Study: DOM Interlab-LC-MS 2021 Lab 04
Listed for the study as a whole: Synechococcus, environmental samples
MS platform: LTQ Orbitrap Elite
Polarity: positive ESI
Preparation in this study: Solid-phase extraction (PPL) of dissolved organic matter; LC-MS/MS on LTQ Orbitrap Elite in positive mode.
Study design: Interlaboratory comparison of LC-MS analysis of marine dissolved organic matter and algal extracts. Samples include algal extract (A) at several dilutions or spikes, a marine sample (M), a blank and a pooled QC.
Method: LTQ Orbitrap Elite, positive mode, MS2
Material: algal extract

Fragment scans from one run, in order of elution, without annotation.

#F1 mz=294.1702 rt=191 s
<peaks>
<ion mz="53.0229" intensity="0.039"/>
<ion mz="58.9259" intensity="0.038"/>
<ion mz="66.0015" intensity="0.039"/>
<ion mz="76.0433" intensity="0.050"/>
<ion mz="81.0319" intensity="0.041"/>
<ion mz="100.0149" intensity="0.037"/>
<ion mz="103.8658" intensity="0.061"/>
<ion mz="119.8617" intensity="0.040"/>
<ion mz="163.1770" intensity="0.046"/>
<ion mz="174.8930" intensity="0.048"/>
<ion mz="200.1115" intensity="0.052"/>
<ion mz="258.9391" intensity="0.046"/>
<ion mz="294.1706" intensity="1.000"/>
</peaks>

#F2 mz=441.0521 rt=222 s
<peaks>
<ion mz="71.9992" intensity="0.052"/>
<ion mz="156.9622" intensity="0.053"/>
<ion mz="197.8616" intensity="0.051"/>
<ion mz="216.0726" intensity="0.063"/>
<ion mz="223.1085" intensity="0.079"/>
<ion mz="258.0970" intensity="0.079"/>
<ion mz="259.0936" intensity="0.050"/>
<ion mz="271.0929" intensity="0.130"/>
<ion mz="283.1294" intensity="0.858"/>
<ion mz="285.1451" intensity="0.443"/>
<ion mz="299.1255" intensity="0.106"/>
<ion mz="313.1414" intensity="0.199"/>
<ion mz="422.9460" intensity="0.061"/>
<ion mz="441.0530" intensity="1.000"/>
</peaks>

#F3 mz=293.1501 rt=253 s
<peaks>
<ion mz="51.0186" intensity="0.053"/>
<ion mz="64.0179" intensity="0.072"/>
<ion mz="90.9770" intensity="0.059"/>
<ion mz="124.0757" intensity="0.127"/>
<ion mz="241.0714" intensity="0.059"/>
<ion mz="259.0351" intensity="0.062"/>
<ion mz="290.0532" intensity="0.061"/>
<ion mz="293.1510" intensity="1.000"/>
</peaks>

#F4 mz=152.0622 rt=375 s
<peaks>
<ion mz="50.9143" intensity="0.054"/>
<ion mz="69.0429" intensity="0.059"/>
<ion mz="86.0291" intensity="0.065"/>
<ion mz="107.9598" intensity="0.224"/>
<ion mz="152.0621" intensity="1.000"/>
</peaks>

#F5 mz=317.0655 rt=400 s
<peaks>
<ion mz="302.0431" intensity="0.337"/>
<ion mz="317.0665" intensity="1.000"/>
</peaks>

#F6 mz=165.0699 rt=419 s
<peaks>
<ion mz="61.0350" intensity="0.059"/>
<ion mz="63.9557" intensity="0.061"/>
<ion mz="73.9504" intensity="0.058"/>
<ion mz="78.0998" intensity="0.068"/>
<ion mz="82.8971" intensity="0.067"/>
<ion mz="91.9514" intensity="0.075"/>
<ion mz="101.1284" intensity="0.071"/>
<ion mz="137.0963" intensity="0.164"/>
<ion mz="154.1532" intensity="0.073"/>
<ion mz="165.0702" intensity="1.000"/>
</peaks>

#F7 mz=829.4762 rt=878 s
<peaks>
<ion mz="185.9183" intensity="0.054"/>
<ion mz="240.0666" intensity="0.051"/>
<ion mz="284.8511" intensity="0.051"/>
<ion mz="291.1932" intensity="0.315"/>
<ion mz="313.2744" intensity="0.094"/>
<ion mz="347.2203" intensity="0.072"/>
<ion mz="365.2303" intensity="0.198"/>
<ion mz="484.5698" intensity="0.054"/>
<ion mz="509.0086" intensity="0.054"/>
<ion mz="524.1925" intensity="0.052"/>
<ion mz="599.5147" intensity="0.052"/>
<ion mz="603.4599" intensity="1.000"/>
<ion mz="632.8015" intensity="0.053"/>
<ion mz="684.9069" intensity="0.058"/>
</peaks>
